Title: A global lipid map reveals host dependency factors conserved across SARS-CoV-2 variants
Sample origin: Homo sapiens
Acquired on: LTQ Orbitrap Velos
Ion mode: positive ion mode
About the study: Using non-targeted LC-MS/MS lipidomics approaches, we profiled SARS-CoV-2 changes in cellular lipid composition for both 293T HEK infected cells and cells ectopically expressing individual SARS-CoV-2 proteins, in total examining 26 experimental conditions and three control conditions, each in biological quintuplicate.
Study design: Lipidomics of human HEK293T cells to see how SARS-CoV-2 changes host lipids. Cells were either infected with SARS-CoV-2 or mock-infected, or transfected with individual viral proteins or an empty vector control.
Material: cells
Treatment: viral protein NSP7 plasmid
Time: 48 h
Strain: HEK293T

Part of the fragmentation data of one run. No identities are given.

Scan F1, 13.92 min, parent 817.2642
184.114, 9; 283.026, 13; 341.340, 11; 405.393, 13; 415.274, 7; 425.191, 9; 433.192, 100; 436.288, 4; 460.360, 5; 463.308, 4; 475.271, 7; 487.250, 14; 505.141, 60; 507.323, 6; 535.495, 7; 557.596, 6; 573.018, 5; 630.718, 7; 644.246, 4; 645.624, 5; 672.537, 5; 685.369, 6; 691.523, 12; 692.599, 4; 734.527, 5; 756.087, 10; 757.327, 30; 758.509, 15; 773.426, 5; 780.573, 14; 781.517, 4; 782.501, 7; 789.292, 4; 798.755, 42; 799.615, 79; 800.674, 40

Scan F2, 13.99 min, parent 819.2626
184.050, 32; 222.096, 4; 282.981, 5; 380.363, 5; 383.275, 8; 385.313, 5; 417.304, 4; 433.339, 7; 434.430, 7; 441.314, 4; 459.268, 20; 463.269, 14; 481.257, 29; 505.255, 6; 506.288, 5; 507.294, 8; 535.313, 5; 551.729, 4; 555.626, 6; 634.133, 7; 634.901, 8; 648.293, 3; 655.136, 3; 720.477, 3; 738.759, 5; 758.575, 9; 759.411, 12; 760.569, 6; 761.566, 3; 763.678, 4; 775.467, 5; 784.481, 29; 785.511, 24; 786.676, 3; 800.565, 100; 801.605, 65

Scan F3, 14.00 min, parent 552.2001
127.156, 3; 137.111, 6; 139.095, 2; 182.112, 4; 221.261, 2; 240.239, 2; 263.239, 3; 268.201, 3; 280.244, 16; 295.356, 5; 296.355, 3; 306.272, 3; 309.258, 3; 336.277, 4; 344.229, 2; 348.764, 3; 353.297, 6; 385.193, 3; 429.943, 8; 450.530, 3; 463.457, 6; 464.527, 2; 467.070, 2; 470.141, 7; 492.217, 13; 494.449, 4; 496.264, 14; 505.742, 11; 508.286, 12; 509.612, 3; 533.641, 32; 534.556, 20; 535.465, 100

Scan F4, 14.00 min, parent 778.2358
184.006, 45; 281.082, 23; 282.040, 28; 283.109, 22; 313.290, 22; 356.128, 32; 371.076, 23; 372.132, 18; 373.178, 24; 385.374, 15; 429.142, 27; 430.317, 17; 431.141, 26; 446.041, 11; 447.208, 10; 504.222, 37; 505.088, 31; 518.792, 15; 521.211, 26; 592.644, 20; 594.625, 12; 600.175, 16; 603.503, 11; 637.659, 20; 698.534, 18; 717.346, 12; 718.596, 56; 719.560, 19; 720.801, 22; 741.236, 16; 742.261, 53; 743.158, 100; 745.643, 13; 747.995, 11; 759.595, 42; 760.617, 39

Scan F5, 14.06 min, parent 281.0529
83.074, 4; 105.041, 12; 120.983, 3; 125.095, 35; 126.102, 23; 137.124, 6; 138.892, 26; 169.182, 7; 175.155, 12; 181.152, 18; 184.192, 11; 185.196, 6; 190.197, 15; 193.018, 19; 196.148, 12; 199.038, 21; 206.956, 23; 208.218, 14; 209.139, 52; 221.013, 7; 235.202, 20; 236.264, 5; 249.093, 3; 263.199, 100

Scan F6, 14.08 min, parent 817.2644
283.031, 14; 284.240, 11; 341.375, 19; 398.484, 10; 433.224, 36; 437.255, 23; 463.257, 27; 487.244, 19; 505.234, 30; 512.326, 9; 543.456, 11; 547.553, 18; 557.402, 15; 570.626, 11; 585.517, 9; 631.526, 12; 638.762, 10; 645.128, 15; 676.143, 12; 693.207, 9; 716.560, 12; 728.426, 10; 735.322, 29; 739.427, 9; 749.274, 19; 754.278, 14; 756.947, 16; 757.603, 54; 758.570, 12; 759.645, 26; 780.452, 14; 782.555, 14; 785.715, 9; 798.738, 61; 799.617, 100; 800.604, 12

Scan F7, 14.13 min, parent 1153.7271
387.343, 14; 433.264, 16; 509.579, 50; 617.369, 40; 639.444, 13; 670.051, 15; 751.565, 31; 783.444, 29; 785.526, 19; 792.650, 66; 813.812, 20; 815.428, 8; 844.567, 5; 846.967, 24; 890.085, 38; 987.243, 49; 1038.565, 3; 1040.926, 39; 1048.939, 64; 1050.556, 30; 1067.014, 24; 1068.900, 65; 1069.721, 41; 1071.297, 52; 1072.424, 51; 1085.488, 25; 1089.365, 100; 1092.413, 25; 1093.064, 28; 1094.374, 43; 1095.092, 9; 1109.283, 24; 1116.184, 16; 1122.470, 24; 1134.823, 15; 1135.805, 62

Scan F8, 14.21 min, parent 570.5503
121.076, 8; 135.086, 4; 149.064, 6; 163.191, 2; 186.239, 2; 207.194, 6; 225.226, 42; 254.300, 21; 272.303, 100; 281.327, 2; 371.252, 8; 496.664, 11; 510.560, 3; 514.626, 4; 552.761, 10; 553.498, 22

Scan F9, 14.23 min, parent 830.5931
207.920, 31; 283.025, 16; 401.256, 20; 491.406, 14; 523.541, 21; 524.722, 13; 556.282, 19; 570.587, 88; 571.562, 62; 614.575, 15; 627.497, 16; 645.624, 100; 646.626, 14; 658.668, 12; 683.527, 23; 704.499, 21; 705.652, 12; 712.717, 13; 718.384, 18; 723.467, 13; 727.769, 12; 732.622, 12; 739.572, 21; 742.782, 16; 743.500, 23; 746.199, 11; 748.633, 19; 770.484, 25; 771.468, 52; 772.329, 16; 787.469, 16; 800.480, 20; 801.645, 24; 812.093, 42; 813.304, 61; 814.070, 30

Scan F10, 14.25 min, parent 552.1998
123.085, 5; 177.130, 3; 211.199, 6; 221.143, 4; 257.289, 4; 258.728, 5; 281.150, 4; 296.356, 3; 324.290, 3; 330.257, 2; 348.222, 4; 354.962, 7; 358.442, 2; 371.051, 100; 403.277, 2; 421.793, 6; 436.084, 3; 445.105, 49; 445.730, 3; 469.850, 2; 474.528, 2; 482.197, 12; 492.019, 6; 494.322, 9; 496.115, 6; 516.522, 5; 533.502, 13; 534.548, 15; 535.452, 39; 541.461, 6

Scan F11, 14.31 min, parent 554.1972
194.179, 8; 223.056, 6; 225.137, 7; 240.217, 10; 268.300, 90; 270.274, 8; 287.319, 37; 298.337, 6; 313.352, 11; 330.158, 9; 338.263, 7; 341.353, 22; 353.185, 8; 357.124, 13; 371.114, 24; 372.192, 30; 373.222, 81; 375.144, 8; 393.150, 6; 412.282, 6; 421.340, 8; 431.381, 13; 440.323, 21; 447.168, 44; 468.331, 7; 472.492, 6; 484.344, 10; 485.041, 11; 495.394, 11; 496.288, 19; 497.033, 11; 518.628, 7; 535.493, 19; 536.488, 39; 537.470, 100; 538.212, 11

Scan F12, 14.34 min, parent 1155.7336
318.293, 25; 341.220, 52; 388.289, 23; 575.395, 10; 580.096, 40; 780.591, 65; 796.847, 34; 801.591, 43; 817.639, 84; 840.395, 20; 843.552, 69; 848.652, 37; 849.683, 28; 853.719, 33; 861.117, 43; 883.114, 16; 893.808, 38; 899.626, 17; 907.772, 52; 932.043, 27; 1003.673, 70; 1008.492, 11; 1030.032, 34; 1039.951, 28; 1049.562, 47; 1057.613, 67; 1070.910, 14; 1078.296, 46; 1091.438, 29; 1097.046, 45; 1113.676, 100; 1119.477, 15; 1129.277, 43; 1134.182, 43; 1137.523, 47; 1138.511, 38

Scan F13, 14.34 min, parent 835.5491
120.967, 8; 168.028, 22; 266.005, 100; 272.298, 3; 570.551, 27; 592.532, 5

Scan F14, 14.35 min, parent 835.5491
265.936, 100; 570.507, 54; 592.511, 5; 593.307, 3; 690.504, 23; 737.611, 15; 738.533, 4; 748.468, 2; 775.540, 2; 817.571, 5

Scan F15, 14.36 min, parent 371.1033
129.078, 16; 147.090, 10; 228.234, 5; 241.114, 8; 259.189, 18; 268.234, 3; 352.389, 8; 353.370, 8; 355.020, 100

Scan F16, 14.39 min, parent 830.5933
227.236, 11; 262.117, 9; 371.268, 10; 406.848, 10; 505.510, 21; 524.641, 18; 528.384, 13; 548.262, 15; 553.237, 10; 565.676, 20; 570.493, 18; 571.662, 100; 606.190, 9; 625.701, 8; 630.844, 14; 645.528, 40; 689.463, 13; 699.545, 11; 707.588, 11; 743.310, 18; 745.382, 14; 748.560, 41; 749.334, 15; 753.346, 13; 765.604, 8; 769.480, 25; 770.625, 37; 771.557, 23; 772.617, 37; 774.410, 9; 793.601, 8; 802.297, 48; 806.517, 17; 812.161, 42; 812.788, 36; 813.574, 32

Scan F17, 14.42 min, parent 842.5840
282.971, 16; 445.080, 6; 459.195, 10; 463.256, 100; 481.405, 7; 485.226, 24; 486.281, 15; 487.129, 85; 505.317, 33; 529.441, 7; 561.265, 10; 583.607, 8; 586.560, 16; 597.789, 7; 600.644, 9; 652.457, 8; 658.035, 20; 712.314, 6; 724.205, 10; 731.383, 6; 739.827, 7; 743.417, 6; 748.461, 8; 757.143, 10; 760.552, 15; 761.256, 21; 768.181, 12; 782.384, 36; 783.646, 8; 784.517, 10; 798.452, 19; 805.583, 7; 810.615, 7; 823.635, 6; 824.507, 23; 825.523, 32

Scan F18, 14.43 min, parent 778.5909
184.040, 100; 185.015, 22; 186.053, 11; 760.575, 6

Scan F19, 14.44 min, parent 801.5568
99.060, 5; 116.916, 6; 146.982, 9; 184.075, 100; 185.077, 13; 219.175, 34; 232.997, 6; 259.043, 6; 459.665, 7; 503.222, 5; 535.193, 6; 616.498, 10; 617.505, 10; 618.510, 30; 690.242, 7; 742.506, 7; 770.768, 8

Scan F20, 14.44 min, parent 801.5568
184.006, 15; 185.118, 3; 203.130, 4; 219.143, 100; 504.016, 4; 559.885, 2; 617.510, 2; 618.555, 8; 660.811, 2; 726.854, 4; 728.049, 4; 741.404, 30; 742.490, 62; 743.570, 4; 755.255, 4; 783.707, 15; 784.596, 9

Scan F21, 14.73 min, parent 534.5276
228.236, 14; 306.324, 6; 307.249, 2; 312.266, 3; 324.287, 15; 393.357, 3; 452.205, 3; 474.369, 2; 476.299, 3; 477.411, 2; 516.574, 100; 517.479, 34; 525.379, 3

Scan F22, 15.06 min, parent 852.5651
99.994, 4; 118.986, 4; 129.085, 4; 140.086, 3; 184.074, 37; 213.228, 4; 258.735, 4; 263.783, 5; 275.072, 4; 286.992, 100; 305.004, 6; 356.354, 7; 405.200, 4; 412.270, 5; 470.460, 4; 473.002, 4; 482.022, 4; 550.856, 4; 565.634, 5; 597.240, 4; 633.267, 4; 689.452, 4; 765.449, 8; 779.543, 4; 815.762, 4; 816.522, 4; 817.935, 4

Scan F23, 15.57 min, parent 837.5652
282.169, 2; 400.316, 2; 481.273, 3; 482.281, 3; 524.396, 2; 537.466, 3; 609.965, 2; 649.476, 3; 651.539, 13; 652.563, 100; 653.503, 3; 699.882, 3; 710.109, 2; 713.099, 3; 729.260, 2; 750.931, 4; 755.530, 4; 759.652, 2; 775.438, 2; 777.551, 6; 778.644, 7; 779.615, 4; 807.205, 2; 819.515, 9

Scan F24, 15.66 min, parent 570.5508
121.058, 4; 123.021, 6; 125.111, 3; 135.050, 12; 137.030, 5; 144.106, 2; 149.047, 6; 151.093, 4; 153.051, 4; 158.130, 5; 163.024, 3; 172.194, 3; 177.077, 2; 207.228, 5; 225.161, 42; 254.245, 19; 271.243, 4; 272.248, 100; 328.286, 14; 496.602, 12; 514.462, 2; 553.340, 2

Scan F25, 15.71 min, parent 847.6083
283.028, 29; 284.993, 8; 459.236, 25; 460.437, 9; 483.262, 9; 505.310, 10; 507.232, 14; 509.250, 100; 515.258, 11; 517.097, 11; 536.345, 9; 547.551, 9; 585.304, 15; 587.525, 20; 604.557, 19; 645.534, 9; 651.344, 9; 661.452, 8; 662.623, 27; 663.598, 12; 688.571, 8; 735.522, 42; 743.224, 15; 760.579, 15; 765.431, 15; 772.714, 9; 785.498, 15; 787.851, 40; 788.513, 37; 789.607, 63; 794.185, 8; 810.516, 14; 812.562, 12; 829.036, 23; 829.657, 21; 847.606, 29

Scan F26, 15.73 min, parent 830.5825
184.096, 16; 265.795, 7; 283.090, 9; 343.284, 6; 446.373, 8; 460.242, 6; 463.337, 4; 475.496, 10; 489.560, 5; 532.537, 4; 549.638, 6; 570.602, 32; 571.494, 15; 575.569, 7; 581.526, 4; 587.644, 7; 588.534, 13; 623.830, 4; 624.476, 5; 645.652, 10; 668.692, 9; 708.910, 4; 717.945, 4; 725.356, 4; 728.457, 6; 743.484, 100; 744.599, 13; 745.528, 8; 749.467, 24; 767.818, 4; 770.665, 14; 771.497, 51; 772.456, 10; 787.374, 5; 812.431, 47; 813.690, 31

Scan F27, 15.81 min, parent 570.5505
121.136, 6; 123.132, 5; 125.059, 3; 135.067, 9; 137.156, 5; 149.151, 5; 151.152, 3; 153.142, 3; 163.159, 4; 172.200, 5; 207.201, 4; 223.275, 2; 225.194, 50; 254.287, 25; 272.300, 100; 283.255, 2; 328.337, 14; 514.606, 4

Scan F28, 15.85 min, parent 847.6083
221.954, 10; 283.026, 11; 284.008, 14; 285.032, 4; 385.256, 3; 459.311, 3; 462.673, 5; 483.397, 5; 506.500, 18; 507.337, 11; 509.364, 32; 510.081, 6; 517.568, 5; 530.518, 3; 535.318, 4; 565.384, 9; 570.637, 6; 576.564, 4; 583.154, 4; 587.691, 4; 589.555, 4; 648.357, 4; 649.536, 9; 662.685, 18; 679.832, 3; 716.556, 3; 732.802, 3; 735.548, 6; 760.526, 3; 768.720, 6; 773.497, 3; 787.007, 6; 788.463, 16; 789.558, 100; 815.467, 10; 829.683, 10

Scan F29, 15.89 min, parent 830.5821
184.076, 20; 206.176, 6; 207.211, 5; 265.923, 18; 282.943, 6; 309.359, 7; 434.272, 6; 460.409, 10; 461.126, 10; 492.372, 7; 502.655, 5; 523.449, 6; 541.282, 13; 565.607, 14; 570.613, 52; 571.604, 49; 588.429, 7; 615.541, 10; 645.607, 25; 647.766, 13; 658.464, 7; 666.646, 6; 713.562, 5; 729.338, 15; 741.861, 6; 743.450, 100; 744.464, 21; 749.168, 15; 754.747, 8; 770.853, 23; 771.635, 62; 772.555, 21; 794.518, 6; 811.798, 6; 812.672, 51; 813.552, 18

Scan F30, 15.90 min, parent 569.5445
121.125, 8; 123.064, 5; 135.098, 12; 137.141, 5; 149.174, 7; 151.185, 6; 152.994, 4; 157.206, 3; 163.059, 3; 171.219, 5; 173.155, 4; 207.205, 4; 225.188, 51; 253.251, 18; 271.296, 100; 272.329, 6; 283.299, 2; 327.357, 17; 495.597, 10; 551.435, 4

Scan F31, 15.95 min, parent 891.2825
282.999, 36; 299.222, 2; 302.928, 12; 401.223, 3; 476.410, 2; 592.341, 3; 593.459, 3; 601.495, 3; 605.720, 3; 609.456, 88; 610.085, 2; 619.269, 2; 620.439, 2; 631.535, 100; 632.140, 3; 649.549, 29; 711.477, 4; 729.724, 3; 745.476, 34; 746.495, 33; 751.619, 2; 770.730, 2; 803.744, 5; 806.541, 5; 816.388, 4; 817.494, 3; 831.160, 4; 831.763, 2; 846.581, 2; 855.578, 3; 859.703, 3; 873.402, 7

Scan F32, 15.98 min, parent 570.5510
121.099, 6; 122.098, 2; 123.046, 5; 125.127, 2; 135.144, 8; 136.040, 5; 137.169, 6; 150.177, 3; 151.157, 4; 152.141, 4; 153.184, 3; 163.127, 4; 207.217, 5; 225.142, 51; 226.222, 20; 254.277, 20; 255.262, 13; 272.285, 100; 273.294, 58; 284.141, 2; 311.334, 2; 328.324, 10; 329.336, 7; 496.583, 7; 497.565, 13; 515.737, 3; 553.863, 2; 554.560, 3

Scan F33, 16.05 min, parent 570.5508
121.118, 5; 123.065, 5; 125.142, 3; 135.069, 11; 137.116, 4; 149.065, 6; 151.190, 3; 153.127, 2; 163.180, 3; 172.196, 5; 207.186, 5; 225.154, 38; 254.293, 18; 271.241, 5; 272.284, 100; 283.348, 2; 328.342, 12; 496.551, 13

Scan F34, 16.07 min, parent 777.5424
110.022, 3; 120.967, 13; 184.074, 6; 207.999, 100; 225.223, 2; 570.550, 28; 592.532, 10

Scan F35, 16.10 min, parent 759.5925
433.313, 2; 503.993, 2; 564.705, 2; 571.738, 3; 572.655, 4; 573.694, 5; 574.640, 11; 618.691, 13; 677.376, 2; 700.595, 11; 701.587, 100; 709.627, 5; 716.445, 16; 717.505, 3; 741.704, 4

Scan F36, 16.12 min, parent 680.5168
184.075, 100; 185.078, 28; 186.079, 14

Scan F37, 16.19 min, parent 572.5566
121.078, 8; 122.056, 4; 123.052, 9; 124.076, 4; 125.099, 5; 135.078, 18; 136.078, 9; 137.038, 8; 138.083, 6; 149.177, 11; 150.141, 5; 151.113, 8; 152.131, 3; 153.183, 3; 163.181, 4; 165.147, 3; 172.110, 4; 173.158, 4; 177.132, 3; 207.184, 7; 208.161, 8; 225.180, 46; 226.149, 43; 227.182, 11; 254.258, 22; 255.311, 28; 256.263, 6; 271.259, 3; 272.271, 82; 273.270, 100; 274.259, 42; 328.312, 8; 329.320, 19; 330.324, 7; 497.545, 13; 498.488, 14

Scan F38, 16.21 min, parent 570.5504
121.054, 5; 125.147, 3; 135.036, 10; 137.056, 5; 149.068, 7; 151.166, 5; 153.172, 3; 172.203, 2; 207.247, 4; 225.134, 48; 254.276, 22; 272.296, 100; 328.327, 12; 496.550, 14

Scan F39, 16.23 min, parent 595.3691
135.062, 20; 143.087, 14; 162.157, 6; 181.018, 17; 184.145, 13; 187.166, 12; 197.234, 24; 207.182, 45; 293.296, 9; 305.207, 18; 311.234, 51; 322.167, 4; 339.350, 7; 347.309, 3; 349.415, 65; 355.397, 11; 383.701, 11; 409.166, 18; 448.462, 5; 461.403, 33; 474.474, 43; 480.787, 46; 519.231, 19; 533.476, 29; 536.974, 39; 538.905, 27; 559.537, 100; 564.651, 78; 566.675, 4; 577.519, 96; 578.577, 48

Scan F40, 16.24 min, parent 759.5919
184.015, 23; 195.005, 3; 221.031, 11; 267.054, 4; 281.098, 8; 339.350, 6; 433.310, 10; 444.161, 5; 468.247, 7; 503.862, 17; 505.247, 12; 541.419, 7; 569.795, 3; 571.907, 3; 572.682, 7; 573.946, 17; 609.379, 4; 610.503, 5; 618.516, 10; 633.744, 4; 645.701, 8; 672.856, 6; 699.730, 8; 700.593, 61; 701.643, 100; 702.320, 6; 709.559, 17; 716.709, 6; 741.569, 23
